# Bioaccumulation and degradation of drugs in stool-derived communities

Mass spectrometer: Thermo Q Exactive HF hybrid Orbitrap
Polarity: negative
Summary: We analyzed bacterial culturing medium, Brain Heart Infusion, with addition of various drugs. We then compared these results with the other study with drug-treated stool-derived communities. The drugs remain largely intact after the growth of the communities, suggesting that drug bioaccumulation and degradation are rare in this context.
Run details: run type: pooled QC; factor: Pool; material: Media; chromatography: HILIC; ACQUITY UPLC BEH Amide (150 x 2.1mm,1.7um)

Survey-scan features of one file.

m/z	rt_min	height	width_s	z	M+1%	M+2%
165.068	2.29	5.5e5	2	-	-	-
197.066	2.29	5.5e5	5	-	-	-
208.114	2.29	4.9e5	2	-	-	-
490.079	2.29	4.7e5	1	-	-	-
379.163	2.29	4.5e5	2	-	-	-
241.038	2.29	4.3e5	2	-	-	-
551.320	2.29	4.0e5	5	1	33	-
120.927	2.29	3.9e5	3	-	-	-
249.088	2.29	3.8e5	2	-	-	-
210.077	2.29	3.4e5	2	-	-	-
240.001	2.29	3.0e5	2	-	-	-
292.076	2.29	2.7e5	2	-	-	-
236.104	2.29	2.6e5	2	-	-	-
405.927	2.29	2.1e5	2	-	-	-
196.072	2.29	2.0e5	4	-	-	-
551.153	2.29	2.0e5	2	-	-	-
164.663	2.29	1.7e5	2	-	-	-
321.966	2.29	1.6e5	2	-	-	-
417.226	2.30	1.0e6	2	1	26	-
116.071	2.30	5.7e5	9	-	-	-
454.967	2.30	4.3e5	2	-	-	-
288.084	2.30	3.3e5	2	-	-	-
238.131	2.30	3.1e5	2	-	-	-
583.879	2.30	3.0e5	2	-	-	-
62.008	2.30	2.0e5	2	-	-	-
538.928	2.30	1.8e5	2	-	-	-
62.009	2.30	1.8e5	2	-	-	-
310.002	2.30	1.7e5	2	-	-	-
407.925	2.30	1.7e5	2	-	-	-
325.000	2.30	1.6e5	2	-	-	-
291.146	2.30	1.3e6	2	1	13	-
499.918	2.30	5.5e5	2	-	-	-
417.954	2.30	3.7e5	2	-	-	-
242.078	2.30	3.5e5	2	-	-	-
257.162	2.30	2.9e5	2	-	-	-
342.178	2.30	2.3e5	2	-	-	-
543.190	2.30	1.8e5	2	-	-	-
501.916	2.30	1.6e5	2	-	-	-
312.193	2.30	1.3e5	2	-	-	-
144.045	2.30	1.2e5	4	-	-	-
397.246	2.31	5.6e5	5	1	26	-
431.230	2.31	4.3e5	3	1	17	-
337.152	2.31	3.8e5	2	-	-	-
303.167	2.31	3.7e5	3	-	-	-
410.170	2.31	2.8e5	3	-	-	-
214.919	2.31	2.6e5	3	-	-	-
211.062	2.31	2.1e5	2	-	-	-
257.068	2.31	2.1e5	1	-	-	-
667.841	2.31	2.0e5	2	-	-	-
300.135	2.31	1.5e5	3	-	-	-
151.060	2.32	1.3e6	5	1	7	-
464.805	2.32	1.2e6	3	1	8	34
363.179	2.32	1.2e6	3	1	16	-
291.099	2.32	9.2e5	2	1	19	-
247.112	2.32	6.1e5	2	-	-	-
409.184	2.32	5.1e5	2	1	28	-
632.728	2.32	4.6e5	2	-	-	-
550.765	2.32	3.9e5	2	-	-	-
634.727	2.32	2.3e5	2	-	-	-
716.690	2.32	2.2e5	2	-	-	-
375.060	2.32	1.6e5	2	-	-	-
153.032	2.32	1.6e5	3	-	-	-
282.156	2.32	1.5e5	3	-	-	-
538.738	2.32	1.3e5	3	-	-	-
800.652	2.32	1.3e5	2	-	-	-
261.124	2.32	1.2e6	3	-	-	-
548.767	2.32	9.3e5	2	-	-	-
299.138	2.32	8.2e5	2	-	-	-
381.972	2.32	6.1e5	2	-	-	-
200.067	2.32	5.5e5	2	-	-	-
425.204	2.32	5.4e5	3	1	22	-
465.933	2.32	3.7e5	2	-	-	-
549.895	2.32	3.1e5	2	-	-	-
633.856	2.32	2.5e5	2	-	-	-
176.092	2.32	1.8e5	3	-	-	-
211.082	2.32	1.8e5	3	-	-	-
288.851	2.32	1.7e5	5	-	-	-
551.893	2.32	1.5e5	2	-	-	-
131.084	2.32	1.5e5	3	-	-	-
717.818	2.32	1.4e5	2	-	-	-
635.854	2.32	1.4e5	2	-	-	-
279.084	2.32	1.4e5	3	-	-	-
801.780	2.32	1.3e5	2	-	-	-
552.764	2.32	1.3e5	2	-	-	-
345.086	2.32	1.2e5	5	-	-	-
243.062	2.33	5.8e5	3	-	-	-
429.218	2.33	4.0e5	3	1	21	-
224.115	2.33	3.5e5	2	-	-	-
286.854	2.33	3.1e5	5	-	-	-
170.056	2.33	3.0e5	2	-	-	-
468.148	2.33	2.9e5	3	-	-	-
370.815	2.33	2.7e5	4	-	-	-
439.220	2.33	1.8e5	3	-	-	-
454.776	2.33	1.7e5	3	-	-	-
456.774	2.33	1.3e5	3	-	-	-
196.947	2.34	2.2e5	4	-	-	-
389.194	2.34	1.9e5	4	-	-	-
372.812	2.34	1.6e5	4	-	-	-
141.066	2.34	1.3e5	2	-	-	-
310.151	2.35	9.6e5	2	-	-	-
318.158	2.35	9.2e5	2	-	-	-
119.034	2.35	7.2e5	3	-	-	-
311.102	2.35	7.1e5	3	1	16	11
293.151	2.35	5.9e5	4	1	19	-
332.165	2.35	4.6e5	3	-	-	-
333.178	2.35	3.7e5	2	-	-	-
287.173	2.35	3.0e5	2	-	-	-
364.163	2.35	2.6e5	2	-	-	-
237.099	2.35	2.6e5	2	-	-	-
395.063	2.35	1.8e5	2	-	-	-
498.203	2.35	1.3e5	3	-	-	-
144.991	2.35	1.3e5	10	-	-	-
330.204	2.36	1.3e6	4	1	17	-
185.045	2.36	4.0e5	2	-	-	-
147.066	2.36	1.7e5	14	-	-	-
301.073	2.36	1.3e5	2	-	-	-
344.219	2.37	1.2e6	4	1	17	-
357.215	2.37	4.6e5	3	1	23	-
362.175	2.37	2.5e5	3	-	-	-
94.994	2.37	2.5e5	4	-	-	-
210.125	2.37	2.3e5	2	-	-	-
231.992	2.37	1.9e5	2	-	-	-
263.117	2.37	1.8e5	2	-	-	-
194.012	2.37	1.7e5	2	-	-	-
228.137	2.37	1.6e5	3	-	-	-
366.180	2.37	1.5e5	2	-	-	-
260.071	2.37	1.4e5	3	-	-	-
172.957	2.37	1.3e5	3	-	-	-
323.149	2.37	1.3e5	2	-	-	-
232.119	2.37	1.3e5	3	-	-	-
265.989	2.37	1.0e6	2	-	-	-
527.247	2.37	1.0e6	2	1	24	-
61.987	2.37	5.9e5	2	-	-	-
336.170	2.37	5.9e5	2	-	-	-
361.107	2.37	5.8e5	2	-	-	-
406.105	2.37	5.0e5	2	1	21	-
210.088	2.37	4.9e5	2	-	-	-
360.099	2.37	4.8e5	2	-	-	-
360.131	2.37	4.5e5	2	-	-	-
364.188	2.37	4.4e5	3	1	13	-
201.088	2.37	4.3e5	2	-	-	-
448.230	2.37	4.0e5	3	-	-	-
491.194	2.37	4.0e5	2	1	21	-
348.160	2.37	3.9e5	3	-	-	-
480.257	2.37	3.8e5	3	1	37	-
377.194	2.37	3.8e5	2	-	-	-
401.241	2.37	3.4e5	2	-	-	-
172.061	2.37	3.2e5	2	-	-	-
275.089	2.37	3.2e5	2	-	-	-
272.125	2.37	3.2e5	2	-	-	-
267.986	2.37	2.9e5	2	-	-	-
334.177	2.37	2.9e5	2	-	-	-
128.071	2.37	2.8e5	3	-	-	-
284.071	2.37	2.8e5	2	-	-	-
317.021	2.37	2.5e5	2	-	-	-
356.138	2.37	2.5e5	2	-	-	-
389.182	2.37	2.3e5	1	-	-	-
180.899	2.37	2.2e5	3	-	-	-
352.165	2.37	2.0e5	2	-	-	-
179.099	2.37	1.8e5	3	-	-	-
399.188	2.37	1.8e5	3	-	-	-
286.141	2.37	1.8e5	2	-	-	-
160.841	2.37	1.7e5	2	-	-	-
385.246	2.37	1.7e5	2	-	-	-
338.167	2.37	1.7e5	2	-	-	-
240.099	2.37	1.6e5	2	-	-	-
461.241	2.37	1.5e5	3	-	-	-
289.141	2.37	1.4e5	2	-	-	-
245.097	2.37	1.4e5	3	-	-	-
140.985	2.37	1.4e5	3	-	-	-
136.909	2.37	1.3e5	2	-	-	-
346.162	2.37	1.3e5	2	-	-	-
218.103	2.37	1.3e5	2	-	-	-
275.010	2.37	1.3e5	3	-	-	-
415.256	2.37	1.3e5	3	-	-	-
359.979	2.37	1.2e5	5	-	-	-
296.099	2.38	8.9e5	2	1	13	-
256.059	2.38	8.3e5	2	-	-	-
266.088	2.38	7.8e5	2	-	-	-
71.013	2.38	7.3e5	3	-	-	-
545.283	2.38	6.2e5	3	1	27	-
254.067	2.38	6.2e5	2	1	17	-
189.040	2.38	5.7e5	2	-	-	-
350.172	2.38	4.0e5	2	-	-	-
366.046	2.38	3.9e5	2	-	-	-
242.052	2.38	3.7e5	2	-	-	-
354.126	2.38	3.4e5	2	-	-	-
220.082	2.38	3.1e5	2	-	-	-
371.230	2.38	2.9e5	3	-	-	-
258.056	2.38	2.8e5	2	-	-	-
311.108	2.38	2.5e5	2	-	-	-
537.305	2.38	2.1e5	2	-	-	-
427.256	2.38	2.1e5	3	-	-	-
336.153	2.38	2.1e5	2	-	-	-
231.098	2.38	2.0e5	3	-	-	-
211.072	2.38	2.0e5	3	-	-	-
226.065	2.38	1.9e5	4	-	-	-
274.023	2.38	1.9e5	2	-	-	-
454.267	2.38	1.9e5	2	-	-	-
74.024	2.38	1.9e5	2	-	-	-
